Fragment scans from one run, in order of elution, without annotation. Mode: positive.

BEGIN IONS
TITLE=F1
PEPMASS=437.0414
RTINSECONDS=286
110.0297 98
111.0177 108
136.0216 360
203.0262 999
204.0338 72
209.0406 74
210.9650 77
220.9443 72
235.0212 141
256.0197 85
261.0618 72
281.8816 69
282.9178 82
318.9017 69
342.9289 74
378.2878 72
390.9566 90
405.4341 72
END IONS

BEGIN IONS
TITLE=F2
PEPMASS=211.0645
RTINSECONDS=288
86.0581 140
98.0136 68
109.0562 56
110.9926 46
127.0326 34
143.9429 31
154.0133 34
166.0578 26
175.9717 46
176.9389 43
193.0449 17
204.9598 39
211.0632 999
END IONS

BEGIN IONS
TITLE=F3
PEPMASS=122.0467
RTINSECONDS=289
79.0184 102
91.0162 24
103.0041 34
103.0151 43
105.0253 999
106.0253 29
110.9311 22
122.0473 164
END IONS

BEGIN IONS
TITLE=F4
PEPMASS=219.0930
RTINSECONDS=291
95.0448 98
120.0394 89
122.0612 83
129.0186 59
133.0505 65
152.9454 95
153.8808 133
153.9999 68
161.0697 59
163.0436 65
163.0926 65
172.9016 95
173.0293 77
175.0016 121
176.9215 92
197.0524 71
203.0806 77
219.0941 999
END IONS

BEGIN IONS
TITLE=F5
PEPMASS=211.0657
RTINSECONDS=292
74.8949 40
83.0502 38
86.0594 44
86.0760 56
98.0182 115
114.0463 81
138.0788 46
148.9373 44
154.0149 185
155.0929 28
183.0778 210
211.0662 999
END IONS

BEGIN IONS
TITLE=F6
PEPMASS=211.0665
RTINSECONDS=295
86.0584 154
87.0646 26
98.0195 100
114.0436 74
115.0488 19
126.0784 36
134.8688 37
138.0762 52
140.0988 36
154.0113 43
155.0207 32
161.9521 21
164.0157 22
164.9950 32
171.0441 41
180.0102 32
183.0803 90
211.0646 999
END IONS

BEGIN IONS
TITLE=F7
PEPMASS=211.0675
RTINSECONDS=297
83.0481 36
85.0626 31
86.0579 32
98.0193 114
109.8835 31
119.0360 28
124.0240 29
138.0717 32
138.0931 20
139.9546 28
155.0979 63
171.9080 24
183.0825 145
207.8496 33
209.0538 57
211.0665 999
END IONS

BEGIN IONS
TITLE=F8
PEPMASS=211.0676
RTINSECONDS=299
86.0597 50
98.0210 123
111.9867 60
114.0467 58
126.0853 58
127.0320 32
130.0386 73
140.0857 54
152.9271 56
154.0192 92
155.1023 125
165.0794 49
174.0305 41
180.9780 65
183.0846 60
191.9822 47
211.0667 999
END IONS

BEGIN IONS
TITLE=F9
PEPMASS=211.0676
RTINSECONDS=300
86.0592 86
91.0159 24
98.0188 58
130.9520 29
135.0639 18
146.9592 22
152.0284 19
154.0111 51
154.0735 27
165.0768 19
169.0764 26
176.9685 36
183.0845 134
186.9367 26
188.0171 31
189.0185 36
197.0190 33
211.0687 999
END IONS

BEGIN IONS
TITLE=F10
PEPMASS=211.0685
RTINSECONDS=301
84.9201 15
86.0592 172
102.9289 23
114.0480 25
125.0194 21
129.0448 18
138.0701 64
154.0154 24
167.0636 19
167.0923 21
168.9019 29
183.0825 105
186.0231 13
186.0981 19
187.7945 14
190.8935 24
195.0616 18
211.0687 999
END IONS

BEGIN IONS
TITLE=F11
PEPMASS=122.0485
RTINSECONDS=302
79.0164 134
103.0131 45
105.0278 999
106.0333 37
122.0474 223
END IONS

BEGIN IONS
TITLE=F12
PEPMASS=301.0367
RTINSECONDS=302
86.0248 56
110.0261 103
142.9530 106
183.0979 71
190.9383 50
197.0589 53
202.8426 50
205.8802 103
214.9433 68
214.9953 77
218.9322 59
240.9667 109
262.8027 56
272.9836 53
295.9681 65
299.0772 53
299.2386 53
301.0370 999
END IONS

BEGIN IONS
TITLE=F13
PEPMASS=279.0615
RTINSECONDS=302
121.0016 70
123.9565 84
130.9182 84
135.8695 75
148.9674 999
151.9718 43
167.9359 67
168.9847 81
169.0451 101
194.0042 93
196.9369 81
220.9552 58
228.0331 116
232.7987 81
END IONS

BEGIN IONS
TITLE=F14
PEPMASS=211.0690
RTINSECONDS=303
86.0591 195
98.0201 80
106.9209 55
114.0429 97
116.9366 40
126.0060 47
147.8864 50
150.9493 45
153.0110 65
164.9454 92
183.1088 42
186.9032 52
190.9533 60
211.0700 999
END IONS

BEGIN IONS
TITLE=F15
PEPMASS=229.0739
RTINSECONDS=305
84.0096 112
87.0602 72
118.0424 88
166.0547 92
181.0149 96
181.0344 224
181.8850 64
182.0325 108
183.0812 64
187.8608 80
188.0638 160
196.0467 100
211.0349 76
229.0710 999
END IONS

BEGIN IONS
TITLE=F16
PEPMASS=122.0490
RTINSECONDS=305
79.0141 31
103.0119 132
105.0274 999
106.0302 132
118.9237 27
122.0483 294
END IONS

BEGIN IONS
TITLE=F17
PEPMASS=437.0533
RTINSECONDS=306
102.0127 86
136.0239 283
157.0029 79
197.0544 79
203.0315 999
204.0314 254
207.0395 161
226.0312 111
235.0208 218
286.9710 82
287.1590 90
293.9469 107
298.7864 90
302.9611 79
337.6921 79
396.0157 90
414.9919 111
435.0588 82
END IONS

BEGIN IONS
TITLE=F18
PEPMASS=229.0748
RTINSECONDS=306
86.0602 48
114.0248 78
125.0252 74
144.0156 58
152.9084 35
181.0344 171
183.0853 65
209.0098 85
215.9517 42
222.0487 55
223.8474 53
229.0726 999
END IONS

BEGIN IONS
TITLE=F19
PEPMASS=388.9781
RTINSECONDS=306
148.9849 141
166.9949 494
187.0427 130
194.9487 196
206.9500 127
222.9854 985
223.9898 137
224.9648 999
225.9636 161
226.9608 326
242.0028 103
253.0739 100
264.9301 103
266.9109 127
296.9743 106
298.9583 735
300.9586 124
356.9610 110
END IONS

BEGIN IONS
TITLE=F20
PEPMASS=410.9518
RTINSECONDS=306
81.0342 31
174.8860 36
200.0707 30
200.9863 47
222.8306 38
224.8531 38
225.9800 36
239.0650 40
264.9657 30
285.1458 225
287.1729 30
294.0038 44
314.9745 47
324.0579 59
326.0784 36
338.9600 53
408.2028 43
410.9550 999
END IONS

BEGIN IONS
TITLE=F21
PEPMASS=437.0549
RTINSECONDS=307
134.0385 151
136.0237 405
154.8797 103
155.9395 103
166.9419 138
193.0146 103
203.0031 155
203.0305 999
207.0421 134
211.0724 177
217.0409 99
235.9558 134
267.0624 164
267.9844 125
272.0013 129
351.0063 99
414.9663 138
429.7198 99
END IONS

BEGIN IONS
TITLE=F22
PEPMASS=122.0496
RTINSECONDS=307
103.0128 110
105.0271 999
106.0291 80
122.0504 216
END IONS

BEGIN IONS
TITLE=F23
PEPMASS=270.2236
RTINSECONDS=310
84.9136 19
85.0686 117
95.0124 23
99.0758 18
110.0307 20
162.8949 20
176.9202 18
187.9113 30
191.8335 24
211.0759 17
223.0671 20
244.8701 22
248.0695 24
249.0220 19
250.9861 19
257.0413 29
258.0549 20
270.2237 999
END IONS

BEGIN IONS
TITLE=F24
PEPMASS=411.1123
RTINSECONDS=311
81.0377 82
95.0559 66
110.0265 63
182.9777 870
187.9322 54
223.0043 47
235.9221 45
254.9957 50
276.9976 54
285.1458 999
286.1436 235
310.8588 52
329.0720 55
337.9667 73
363.9255 63
371.0372 77
375.9832 59
398.4336 52
END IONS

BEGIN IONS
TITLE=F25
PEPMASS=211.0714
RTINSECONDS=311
80.9124 53
84.0424 53
86.0621 226
98.0242 111
114.0478 195
135.9417 37
138.0879 77
143.9735 49
151.0162 49
153.0073 71
154.0160 87
155.0959 247
167.8914 118
178.8628 80
183.0785 152
211.0703 999
END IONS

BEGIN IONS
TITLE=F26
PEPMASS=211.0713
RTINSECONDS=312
86.0604 160
93.0332 51
98.0152 51
128.9416 107
136.0766 51
138.0744 76
154.0152 70
171.8891 53
175.9550 87
178.1803 90
180.0066 84
180.0412 65
183.0893 51
186.8705 84
194.0474 98
198.9583 84
203.0581 84
211.0686 999
END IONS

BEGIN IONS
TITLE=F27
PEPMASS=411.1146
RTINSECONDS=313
84.0083 111
91.0205 141
102.9094 120
111.0742 154
116.9529 149
154.9565 124
182.9765 726
200.9802 248
252.8136 132
285.1459 999
286.1512 359
299.1662 107
303.8186 141
305.9724 128
325.9359 111
342.8270 107
359.9395 137
371.7315 137
END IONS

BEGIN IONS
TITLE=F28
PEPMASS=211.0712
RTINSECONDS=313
86.0609 193
138.0776 128
144.0477 63
148.9585 53
154.0159 63
168.0080 53
168.9307 48
169.0453 38
175.0544 58
195.0525 43
205.0668 43
211.0724 999
END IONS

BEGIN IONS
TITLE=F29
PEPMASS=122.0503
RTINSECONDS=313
78.9838 37
79.0190 94
79.9760 38
105.0294 999
106.0302 132
122.0513 302
END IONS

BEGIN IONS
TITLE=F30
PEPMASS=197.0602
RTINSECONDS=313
74.8954 81
81.0083 78
98.0200 88
98.9347 103
115.9130 91
120.0400 53
124.0666 66
125.9109 78
141.0846 153
149.0297 72
152.8952 56
153.0145 91
197.0585 999
END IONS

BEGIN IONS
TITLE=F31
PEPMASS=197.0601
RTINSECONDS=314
74.9018 158
84.9263 51
113.8752 60
124.0656 124
141.0891 55
153.0106 41
154.0219 92
155.0266 106
170.0757 32
172.9172 39
197.0607 999
END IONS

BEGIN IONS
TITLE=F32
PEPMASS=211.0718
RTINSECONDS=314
86.0585 114
98.0190 34
114.0480 68
154.0193 41
155.1003 46
156.0854 49
168.0839 27
183.0776 40
188.9866 33
211.0717 999
END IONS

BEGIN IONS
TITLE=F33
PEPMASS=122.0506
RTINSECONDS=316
79.0195 149
105.0289 999
106.0287 93
115.9593 23
122.0487 192
END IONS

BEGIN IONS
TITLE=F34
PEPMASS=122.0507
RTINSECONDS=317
79.0214 180
84.9335 30
89.9646 34
105.0289 999
106.0293 54
122.0500 254
END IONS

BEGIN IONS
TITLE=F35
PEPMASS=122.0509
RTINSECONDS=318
75.9152 62
97.9747 64
103.0165 62
105.0292 999
106.0353 160
122.0509 392
END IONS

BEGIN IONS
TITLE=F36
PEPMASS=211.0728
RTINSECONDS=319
84.9327 53
86.0613 216
98.0181 33
108.0538 55
114.0420 55
127.0393 53
138.0165 46
138.0812 90
154.0365 62
156.9135 53
166.0756 53
183.0845 60
187.9458 68
193.9404 46
198.0200 62
198.9936 51
208.9978 55
211.0726 999
END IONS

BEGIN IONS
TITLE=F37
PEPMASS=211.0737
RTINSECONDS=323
80.9142 23
82.9925 28
86.0605 221
98.0184 27
136.0737 26
138.0772 16
143.9514 30
154.0203 23
167.0074 25
171.9040 21
183.0865 29
185.1039 21
186.8959 27
186.9247 37
193.1339 43
202.0303 33
211.0739 999
END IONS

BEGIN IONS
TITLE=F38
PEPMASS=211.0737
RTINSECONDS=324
86.0569 291
98.0202 229
112.0480 52
114.0517 82
138.0753 46
154.0194 136
155.0962 79
161.9521 87
173.0311 63
183.0841 112
184.0916 68
195.0269 68
211.0753 999
END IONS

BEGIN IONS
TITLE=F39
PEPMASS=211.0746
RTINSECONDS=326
84.9261 41
86.0620 241
97.0230 26
98.0248 34
134.9280 26
138.0639 27
138.0910 47
148.9463 53
152.0133 27
154.0178 62
177.0179 27
183.0900 157
187.0647 72
192.9398 34
194.1288 26
209.0574 35
211.0744 999
END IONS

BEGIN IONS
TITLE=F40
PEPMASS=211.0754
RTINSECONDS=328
86.0631 181
93.0328 73
98.0260 148
114.0168 75
114.0522 230
123.0578 49
125.9632 68
130.9513 45
138.0765 45
143.9504 52
148.8981 40
154.8920 49
155.1030 45
160.0584 54
169.0165 66
181.0370 47
195.8965 61
211.0730 999
END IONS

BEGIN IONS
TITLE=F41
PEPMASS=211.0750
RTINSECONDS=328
86.0619 183
87.0656 43
98.0164 30
119.0008 42
122.0117 30
131.8898 43
138.0850 84
151.0399 42
178.9637 38
182.0421 30
182.9605 32
183.0876 57
186.0773 45
187.9579 36
188.9994 32
193.0535 27
211.0757 999
END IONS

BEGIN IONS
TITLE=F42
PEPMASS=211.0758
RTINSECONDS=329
86.0624 155
98.0235 46
108.9915 37
126.9565 23
136.0281 29
138.0809 110
147.9383 26
148.9623 31
153.0272 35
154.0191 41
155.1051 52
166.9657 86
170.9083 35
183.0860 136
185.1093 32
194.0053 28
207.0497 47
211.0756 999
END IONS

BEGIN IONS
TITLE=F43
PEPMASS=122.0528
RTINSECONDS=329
79.0199 26
95.0124 23
105.0310 999
106.0335 105
106.9852 40
116.9731 47
122.0524 291
END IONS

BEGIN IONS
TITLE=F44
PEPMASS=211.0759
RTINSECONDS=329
86.0615 81
98.0214 90
110.9997 39
114.0494 28
115.9114 21
123.0700 33
135.9131 16
152.9262 21
154.0250 124
167.0574 33
181.8969 51
183.0829 188
189.0242 70
196.8351 25
198.9142 24
200.0005 42
211.0758 999
END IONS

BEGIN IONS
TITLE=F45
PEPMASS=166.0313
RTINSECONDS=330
74.8981 86
80.0287 96
84.9267 172
115.9592 76
120.0389 999
120.9373 115
120.9862 167
121.0369 91
123.0435 134
130.9536 110
130.9999 96
139.0642 148
142.9128 81
149.0033 67
150.0079 110
153.0317 191
166.0338 535
END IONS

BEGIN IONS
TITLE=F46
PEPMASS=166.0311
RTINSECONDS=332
74.9912 38
84.9321 73
93.0369 44
102.9268 67
103.0191 59
118.0242 38
120.0374 999
121.0412 97
125.0278 59
125.9451 103
143.9266 34
149.0114 115
161.9554 44
163.0003 38
166.0300 166
END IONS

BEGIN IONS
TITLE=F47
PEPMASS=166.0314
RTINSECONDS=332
84.9270 173
102.9319 91
108.9932 98
120.0382 999
120.9411 98
121.0403 55
122.9837 91
133.9608 101
136.0541 85
139.0356 82
139.0768 42
142.9923 82
143.9511 323
161.9570 78
END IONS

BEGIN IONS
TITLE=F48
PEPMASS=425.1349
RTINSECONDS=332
86.0610 37
89.0249 108
95.0503 35
98.9460 159
116.0274 47
126.9679 43
132.0588 51
138.9974 45
139.0975 37
155.0785 37
164.0325 37
183.9974 37
200.9925 39
244.0556 37
299.1638 999
300.1702 109
376.9264 42
395.0638 45
END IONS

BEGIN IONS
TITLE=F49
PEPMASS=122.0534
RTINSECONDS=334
79.0245 37
103.0144 101
105.0313 999
113.9233 39
122.0527 147
END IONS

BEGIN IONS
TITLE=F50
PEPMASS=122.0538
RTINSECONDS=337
79.0229 100
103.0228 47
105.0320 999
106.0353 111
122.0539 233
END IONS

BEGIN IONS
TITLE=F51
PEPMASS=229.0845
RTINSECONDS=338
83.0491 71
98.9384 56
128.9189 56
142.0339 59
146.9262 54
159.0171 82
167.0558 59
172.8752 56
181.0373 195
183.0997 59
184.0534 62
195.0160 82
197.0589 65
201.0615 90
208.9354 79
211.0685 96
212.0422 90
229.0822 999
END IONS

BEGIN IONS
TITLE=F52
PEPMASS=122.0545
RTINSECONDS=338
103.0166 164
105.0319 999
105.0793 41
105.8755 34
106.0471 49
122.0548 336
END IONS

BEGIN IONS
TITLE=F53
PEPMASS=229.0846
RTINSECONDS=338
116.0326 112
142.9929 100
146.9356 116
165.9003 72
181.0285 60
186.9214 96
205.0092 96
211.0523 136
229.0815 999
END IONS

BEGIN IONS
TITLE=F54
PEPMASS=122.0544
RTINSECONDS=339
79.0230 123
90.9152 41
105.0320 999
106.0349 29
122.0548 115
END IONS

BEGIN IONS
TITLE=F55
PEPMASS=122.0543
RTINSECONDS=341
103.0192 110
105.0323 999
106.0349 53
107.9026 28
122.0556 362
END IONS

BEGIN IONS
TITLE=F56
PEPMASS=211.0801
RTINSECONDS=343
86.0637 101
90.8621 22
98.0241 68
114.0505 40
132.0576 11
135.0752 23
137.0321 28
139.0863 29
154.0207 54
183.0947 45
184.0952 17
192.0493 20
193.0255 17
193.9371 36
204.9414 30
211.0806 999
END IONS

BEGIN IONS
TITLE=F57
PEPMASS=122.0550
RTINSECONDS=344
79.0239 101
105.0314 999
122.0561 407
END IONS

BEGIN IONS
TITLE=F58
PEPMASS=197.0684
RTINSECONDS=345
99.0268 27
100.8966 39
116.0377 29
120.0433 27
123.0053 39
124.0698 105
141.0931 25
154.0217 47
155.0325 39
169.0309 32
169.0906 42
175.9449 47
178.1087 32
190.9198 59
192.9111 39
197.0685 999
END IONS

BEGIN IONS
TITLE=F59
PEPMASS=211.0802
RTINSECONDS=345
86.0645 155
97.0321 43
114.0537 131
125.0390 41
153.0137 73
154.0249 54
161.9561 65
188.9386 80
195.0305 43
211.0793 999
END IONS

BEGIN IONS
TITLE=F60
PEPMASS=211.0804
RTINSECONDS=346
84.9270 96
86.0637 189
88.9633 53
98.0233 160
110.0413 93
117.0192 72
127.0518 48
138.0830 51
140.0834 64
168.0932 67
183.0880 56
185.1065 72
189.0270 120
194.0549 75
211.0804 999
END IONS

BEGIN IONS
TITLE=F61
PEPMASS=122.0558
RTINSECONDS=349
103.0170 77
104.0211 35
105.0337 999
106.0389 105
122.0549 251
END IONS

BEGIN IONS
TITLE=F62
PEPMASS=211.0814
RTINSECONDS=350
86.0442 56
86.0624 80
98.0060 74
98.0275 122
112.9944 43
114.0494 70
127.0378 45
148.9637 45
152.9524 45
154.0248 157
167.1082 97
183.0934 52
211.0813 999
END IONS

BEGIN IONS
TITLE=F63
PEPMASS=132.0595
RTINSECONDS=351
86.0639 999
96.9718 157
103.0193 55
105.9762 112
110.9855 87
112.9281 51
113.9228 116
116.9314 67
132.0596 196
END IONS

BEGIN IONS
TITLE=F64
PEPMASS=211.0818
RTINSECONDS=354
86.0651 240
98.0274 55
137.0907 76
142.0076 41
154.0246 61
166.0731 39
183.0935 120
185.0730 35
211.0811 999
END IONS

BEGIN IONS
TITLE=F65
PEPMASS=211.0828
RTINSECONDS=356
86.0665 163
138.0839 51
142.0856 69
143.9518 69
145.9822 94
154.0278 69
155.0395 119
155.1093 47
165.0509 105
167.1140 156
183.0999 90
188.9509 90
211.0826 999
END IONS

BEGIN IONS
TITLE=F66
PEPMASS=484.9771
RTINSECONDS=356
84.9971 21
91.0121 21
140.9361 18
168.9575 15
176.9156 17
205.9045 16
225.9910 18
226.9588 28
256.9386 16
284.0028 15
307.0276 19
314.0514 18
349.7477 17
401.0580 16
428.0049 20
440.9662 18
459.9304 16
484.9779 999
END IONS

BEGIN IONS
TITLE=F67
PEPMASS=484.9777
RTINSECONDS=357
80.9143 13
102.0171 15
114.9405 17
195.0259 13
197.0758 11
224.9762 47
260.9662 20
300.9755 11
302.9924 13
359.1044 11
366.9453 11
366.9655 16
394.7776 11
412.4626 21
433.8716 11
434.8794 13
482.0625 12
484.9774 999
END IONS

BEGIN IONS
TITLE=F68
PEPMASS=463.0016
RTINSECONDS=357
167.0027 181
206.9686 202
208.9426 127
211.9536 112
223.0003 948
224.9793 685
225.9799 175
226.9582 253
242.9810 145
266.9236 245
282.9479 247
296.9987 335
298.0032 121
298.9765 999
299.9823 266
354.9731 278
358.9210 181
371.0046 124
END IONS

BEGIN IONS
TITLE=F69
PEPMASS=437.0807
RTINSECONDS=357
85.0352 47
119.0149 52
130.0079 47
136.0336 497
138.0398 66
157.0438 63
166.9736 70
203.0417 999
204.0462 106
207.0511 195
235.0432 101
256.1866 52
262.0573 73
270.8636 66
296.1502 52
299.1816 84
324.1324 77
430.9158 56
END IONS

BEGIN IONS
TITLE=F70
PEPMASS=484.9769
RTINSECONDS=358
158.9145 68
173.0192 46
179.0044 60
196.8762 47
198.0950 42
223.1000 47
225.0085 49
226.9944 41
256.8649 53
258.0506 57
304.8079 47
307.8382 42
312.2885 49
329.9592 50
402.8641 52
421.7132 46
483.0838 50
484.9766 999
END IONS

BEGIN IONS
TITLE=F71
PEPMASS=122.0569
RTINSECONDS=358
78.9819 32
79.0190 34
95.0146 30
96.9374 35
105.0349 999
105.1159 27
106.0378 208
122.0577 317
END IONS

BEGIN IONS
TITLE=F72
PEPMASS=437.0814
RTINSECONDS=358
82.9160 83
116.0340 91
119.0124 74
136.0315 330
143.0750 71
203.0414 999
204.0494 140
207.0513 233
208.0588 85
217.0331 85
235.0432 85
244.0641 74
296.7459 88
301.0300 125
327.9982 85
349.0095 74
366.0639 134
403.9426 74
END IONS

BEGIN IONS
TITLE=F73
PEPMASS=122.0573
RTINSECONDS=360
98.9083 25
103.0165 35
105.0097 30
105.0347 999
106.0380 119
122.0584 472
END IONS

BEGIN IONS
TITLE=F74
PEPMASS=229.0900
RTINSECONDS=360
116.0318 54
121.9362 59
123.0409 44
141.0598 47
164.9582 42
170.0103 37
181.0476 142
183.0989 123
184.1016 74
187.9088 86
188.0547 86
188.9275 54
204.9154 64
211.0427 64
211.0863 42
229.0899 999
END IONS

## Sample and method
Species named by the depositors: Homo sapiens
MS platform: maXis
Strain: Staphylococcus epidermidis NIHLM001
Material: culture supernatant
Medium: tryptic soy broth
Method: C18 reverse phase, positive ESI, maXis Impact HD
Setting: aerobic
Extract: SPE, 100% methanol elution
Dataset: HMP cultures full set
Tags: bacteria, cultures, gut
Accession: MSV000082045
